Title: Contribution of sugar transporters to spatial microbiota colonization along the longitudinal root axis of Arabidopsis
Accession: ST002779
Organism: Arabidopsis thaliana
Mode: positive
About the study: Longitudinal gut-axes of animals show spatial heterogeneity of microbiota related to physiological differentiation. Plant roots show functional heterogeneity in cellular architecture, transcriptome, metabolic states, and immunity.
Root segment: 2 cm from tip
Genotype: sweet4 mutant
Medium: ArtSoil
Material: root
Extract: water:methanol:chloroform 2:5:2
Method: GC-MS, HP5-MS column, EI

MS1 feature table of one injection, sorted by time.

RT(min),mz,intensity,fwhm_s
12.18,98.0,2.2e3,3
12.18,222.0,2.0e3,2
12.18,273.1,1.9e3,2
12.18,141.0,1.8e3,2
12.18,160.0,1.6e3,2
12.18,173.0,1.6e3,3
12.18,150.9,1.5e3,3
12.18,320.1,7.4e3,2
12.18,101.0,5.0e3,3
12.18,112.0,2.9e3,2
12.18,216.0,2.9e3,2
12.18,190.1,2.5e3,2
12.18,154.0,1.9e3,3
12.18,144.0,1.7e3,2
12.19,217.1,4.0e3,2
12.19,331.0,2.5e3,77
12.22,267.0,2.6e3,2
12.23,262.1,4.8e3,2
12.23,223.0,2.0e3,2
12.23,263.0,1.7e3,3
12.27,100.0,5.1e3,3
12.28,122.1,6.1e3,2
12.28,67.0,5.9e3,2
12.28,95.1,5.0e3,2
12.28,91.0,3.9e3,2
12.28,68.0,3.1e3,2
12.28,266.1,2.5e3,2
12.28,121.1,2.5e3,2
12.28,120.0,1.8e3,2
12.28,110.1,1.6e4,2
12.28,83.1,1.2e4,2
12.28,82.1,9.4e3,2
12.28,108.1,8.8e3,2
12.28,97.1,8.3e3,2
12.28,81.0,7.0e3,2
12.28,94.1,6.9e3,2
12.28,136.1,6.3e3,2
12.28,170.1,6.2e3,2
12.28,93.1,5.3e3,2
12.28,62.0,4.9e3,2
12.28,109.1,4.1e3,2
12.28,84.0,3.0e3,3
12.28,63.0,2.4e3,2
12.28,145.1,2.3e3,2
12.28,137.0,1.5e3,2
12.28,134.0,8.7e3,3
12.28,80.0,6.8e3,2
12.28,153.0,1.8e3,2
12.29,60.1,1.5e3,1
12.33,142.0,1.7e3,5
12.33,216.1,9.1e3,2
12.33,303.1,4.7e3,2
12.33,202.0,2.7e3,1
12.33,220.0,2.5e3,2
12.33,114.0,2.3e3,2
12.33,232.0,1.7e3,2
12.33,304.1,1.7e3,2
12.33,203.0,1.6e3,2
12.34,218.1,5.3e3,2
12.34,172.0,3.0e3,2
12.34,141.0,2.7e3,2
12.34,213.0,2.7e3,2
12.34,219.0,1.7e3,2
12.34,405.1,1.5e3,3
12.34,217.1,8.4e3,2
12.34,231.1,5.5e3,2
12.34,229.0,1.6e3,2
12.34,204.1,3.5e3,3
12.35,175.1,3.3e3,3
12.35,197.0,2.3e3,2
12.35,333.1,1.7e3,2
12.35,174.1,1.1e4,2
12.37,284.9,1.7e3,2
12.37,397.2,7.7e3,2
12.37,377.1,5.8e3,2
12.38,132.0,4.8e3,3
12.38,117.0,1.0e4,3
12.38,129.0,4.6e3,2
12.38,145.0,2.6e3,2
12.38,118.0,1.9e3,3
12.39,257.2,1.1e4,2
12.41,210.9,1.7e3,3
12.44,214.2,3.0e3,2
12.45,323.1,1.5e3,2
12.46,403.1,2.1e3,2
12.46,340.9,2.1e3,2
12.47,221.0,7.0e3,4
12.47,328.0,2.0e3,2
12.47,591.2,1.9e3,2
12.47,414.2,2.1e3,1
12.47,415.0,1.7e3,2
12.47,326.1,9.2e3,1
12.47,327.0,3.6e3,2
12.48,271.0,1.7e3,2
12.49,357.0,2.1e3,2
12.49,232.0,1.8e3,2
12.50,281.0,3.5e3,4
12.50,401.0,2.5e3,2
12.50,245.1,1.6e4,2
12.50,355.1,9.4e3,2
